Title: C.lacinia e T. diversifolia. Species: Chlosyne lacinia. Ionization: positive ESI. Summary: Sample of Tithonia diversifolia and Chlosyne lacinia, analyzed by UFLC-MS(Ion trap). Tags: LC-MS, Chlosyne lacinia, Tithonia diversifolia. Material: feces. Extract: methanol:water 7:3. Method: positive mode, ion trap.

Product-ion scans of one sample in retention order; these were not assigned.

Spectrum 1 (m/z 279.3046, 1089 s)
strong (>30%): 149.1782 219.1014
medium (5-30%): 201.1440 205.0145
weak (<5%): 191.0259 205.2159 220.1482 233.2094 237.2405

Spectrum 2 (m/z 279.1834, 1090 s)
strong (>30%): 149.1341 205.1236 219.1262
medium (5-30%): 201.0942
weak (<5%): 167.0854 173.2107 185.0853 191.1136 204.2099 243.0547 261.2109

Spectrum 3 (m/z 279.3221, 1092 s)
strong (>30%): 149.1175 219.1372
medium (5-30%): 201.1515 205.1071
weak (<5%): 167.0858 187.2101 191.2421 204.1762 215.0857 222.1511 222.9293 233.1792 255.9047

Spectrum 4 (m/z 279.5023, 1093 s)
strong (>30%): 149.1380 205.1125 219.1284
medium (5-30%): 167.1103 201.2077
weak (<5%): 173.2103 190.8374 195.1796 215.2108 233.1331 238.1790 244.1168 263.1796

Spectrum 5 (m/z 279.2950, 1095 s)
strong (>30%): 149.1145 219.0912
medium (5-30%): 201.0835 205.1590 223.1028 254.7758
weak (<5%): 204.7771 220.1792 233.1798 237.0858 243.1483 260.2421 261.1843

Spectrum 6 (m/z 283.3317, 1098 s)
strong (>30%): 133.0902 159.1684 201.2381 213.1895 227.2415 247.3038
medium (5-30%): 145.1786 157.1724 173.1513 185.1393 195.2109 199.1666 221.2418 241.1930 255.2438 265.0231 265.2717
weak (<5%): 135.0434 171.1779 209.0851 268.2700

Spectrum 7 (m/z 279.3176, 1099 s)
strong (>30%): 149.1082 219.1215
medium (5-30%): 201.1161 205.1978
weak (<5%): 173.1483 190.9917 204.8987 210.1796 221.1481

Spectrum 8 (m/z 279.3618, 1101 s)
strong (>30%): 149.1255 219.1261
medium (5-30%): 201.1259 204.7782 205.2013
weak (<5%): 171.2111 189.1474 238.0858 261.1794

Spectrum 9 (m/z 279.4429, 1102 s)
strong (>30%): 149.1251 219.1097
medium (5-30%): 201.1036 205.1205
weak (<5%): 119.1483 141.1165 145.1794 221.1169 234.8983 237.2876 260.9922 264.1482

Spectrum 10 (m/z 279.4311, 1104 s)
strong (>30%): 149.1724 219.0914
medium (5-30%): 199.1482 201.0761 205.1829
weak (<5%): 123.0856

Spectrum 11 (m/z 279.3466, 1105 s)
strong (>30%): 149.0934 219.1191
medium (5-30%): 201.0861 205.1405 261.1265
weak (<5%): 167.1795 223.1009 225.1485 253.2109 255.9295

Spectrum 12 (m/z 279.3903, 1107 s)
strong (>30%): 149.1523 219.1359
medium (5-30%): 147.1482 201.0289 205.1261
weak (<5%): 201.2211 220.1097 233.1795 241.2103 251.3042 261.2345

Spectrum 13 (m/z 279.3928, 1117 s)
strong (>30%): 149.1119 219.1237
medium (5-30%): 201.1248 205.1783
weak (<5%): 121.1466 141.0860 159.0860 189.2421 204.8273 209.1483 220.1483 223.2418 243.2114 255.8983

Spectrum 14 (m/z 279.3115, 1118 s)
strong (>30%): 149.1042 219.1120
medium (5-30%): 201.1200 205.1205
weak (<5%): 167.0750 173.1343 191.1789 204.7626 220.1342 223.1912 240.8060

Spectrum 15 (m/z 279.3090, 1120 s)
strong (>30%): 149.1504 219.1201
medium (5-30%): 177.1794 201.1104 205.0026 261.2420
weak (<5%): 205.2017 222.1792 223.1791 242.0855 261.9611

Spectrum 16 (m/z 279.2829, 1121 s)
strong (>30%): 149.1133 219.1247
medium (5-30%): 201.0603 205.0603
weak (<5%): 261.0546

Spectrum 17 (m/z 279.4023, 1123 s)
strong (>30%): 149.1205 219.1214
medium (5-30%): 201.0484 201.2396 205.1226
weak (<5%): 173.0021 173.1902 190.9927 202.0229 243.2361 261.3052

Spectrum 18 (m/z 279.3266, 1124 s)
strong (>30%): 149.0917 219.1422
medium (5-30%): 201.0995 205.0713
weak (<5%): 204.2487 233.2305 243.3041 251.0855 261.2729

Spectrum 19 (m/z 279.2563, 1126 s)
strong (>30%): 219.1304
medium (5-30%): 149.1229 187.2015 204.7928 205.1919 261.2141
weak (<5%): 200.9724 201.1794 215.2727 235.2108

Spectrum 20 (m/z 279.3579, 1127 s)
strong (>30%): 149.1300 219.1102
medium (5-30%): 187.1614 201.1668 205.1057 229.2422 235.1794 261.1406
weak (<5%): 197.1793 220.0544

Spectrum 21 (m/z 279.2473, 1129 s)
strong (>30%): 149.1393 219.1149
medium (5-30%): 201.1403 205.0321 205.2620
weak (<5%): 151.1791 173.2105 181.2107 191.0852 261.0544

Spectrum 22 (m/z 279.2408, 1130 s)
strong (>30%): 149.1142 205.1928 219.1355
medium (5-30%): 191.1834 201.1748 215.1987 243.2261 260.2109
weak (<5%): 147.1794 157.0540 159.0851 167.1790 173.1168 178.1793 181.0857 208.1483 233.0960

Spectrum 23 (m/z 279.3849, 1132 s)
strong (>30%): 219.1703
medium (5-30%): 149.1333 201.1292 205.1263 223.2368
weak (<5%): 173.1480 175.1167 187.1171 189.0545 215.2423 221.0536 233.1795 248.2735 261.1538

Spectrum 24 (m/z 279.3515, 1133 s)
strong (>30%): 149.1230 219.0989
medium (5-30%): 201.1558 205.1232 229.2419 261.3044
weak (<5%): 181.2109 191.1482 237.2415 247.2109

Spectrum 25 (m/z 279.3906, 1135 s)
strong (>30%): 149.1065 219.1361
medium (5-30%): 201.1165 205.1936 238.0600
weak (<5%): 99.0232 191.0750 204.7786 215.1788 223.1289 244.2108 261.1172

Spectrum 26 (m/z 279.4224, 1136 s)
strong (>30%): 149.1573 219.1445
medium (5-30%): 201.1644 205.1331
weak (<5%): 161.1790 178.1482 191.1190 223.2457 243.2108 261.1980

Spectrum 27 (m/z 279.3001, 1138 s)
strong (>30%): 149.1391 219.1345
medium (5-30%): 201.1089 205.1743
weak (<5%): 172.9919 190.1482 191.1652 196.1795 201.2292 215.2623 221.1170 233.2690 261.0543

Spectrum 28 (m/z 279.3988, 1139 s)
strong (>30%): 149.1292 219.1078
medium (5-30%): 201.0966 205.1369
weak (<5%): 167.1040 173.1483 199.2108 203.9715 204.7868 223.1440 243.2731 251.0231 261.0667

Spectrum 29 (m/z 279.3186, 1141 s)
strong (>30%): 149.1293 219.1238
medium (5-30%): 201.1275 205.1715
weak (<5%): 220.2205 237.2733 251.0856 255.8983

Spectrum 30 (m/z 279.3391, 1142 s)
strong (>30%): 149.1167 205.0867 219.1022
medium (5-30%): 201.1464 220.0279 223.0624
weak (<5%): 117.1480 173.1475 179.2106 201.7655 243.2730 261.2976

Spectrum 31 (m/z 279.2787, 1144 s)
strong (>30%): 149.1269 205.1401 219.1720
medium (5-30%): 201.1068 261.2120

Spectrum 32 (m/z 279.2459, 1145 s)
strong (>30%): 149.1034 205.1177 219.1136
medium (5-30%): 201.0649 233.2109 243.1178 251.0545
weak (<5%): 124.0848 167.0860 189.1170 223.1185 255.8813 256.9624

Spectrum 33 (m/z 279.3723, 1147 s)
strong (>30%): 149.1339 219.1438
medium (5-30%): 201.1076 205.0931
weak (<5%): 135.1788 223.1170 233.0854 237.2414 250.3045

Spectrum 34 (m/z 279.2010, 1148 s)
strong (>30%): 149.1075 219.0954
medium (5-30%): 201.1175 205.0058
weak (<5%): 205.2101 223.2099 233.1485 237.2107 261.2986

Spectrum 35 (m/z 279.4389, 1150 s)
strong (>30%): 149.0694 219.1308
medium (5-30%): 201.0845 205.1062
weak (<5%): 129.0854 191.1172 220.1479

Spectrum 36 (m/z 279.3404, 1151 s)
strong (>30%): 149.1400 219.1756
medium (5-30%): 201.1973 205.1347
weak (<5%): 204.8391 223.1789

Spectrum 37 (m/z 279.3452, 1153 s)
strong (>30%): 149.1240 205.1079 219.0873
medium (5-30%): 191.2105 201.1413
weak (<5%): 141.1482 158.9920 238.0234 243.2923 260.2101 261.2541

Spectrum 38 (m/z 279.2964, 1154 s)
strong (>30%): 149.1660 219.1431
medium (5-30%): 201.1104 205.1481
weak (<5%): 190.9930 204.0706 215.1483 232.2729 235.1806 242.2683 255.8983 257.7420 261.0941

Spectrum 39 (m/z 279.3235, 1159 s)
strong (>30%): 149.0670 205.0921 219.1217
medium (5-30%): 135.1171 201.1067
weak (<5%): 161.1795 196.2424 198.2420 227.2108 244.9296 247.2733 250.1791 260.2104 261.1480

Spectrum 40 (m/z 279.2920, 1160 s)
strong (>30%): 149.1242 219.1523
medium (5-30%): 173.2002 201.0963 205.0898
weak (<5%): 202.1810 218.7731 220.0542 223.1487 233.1723 240.1482 260.3045 261.0234
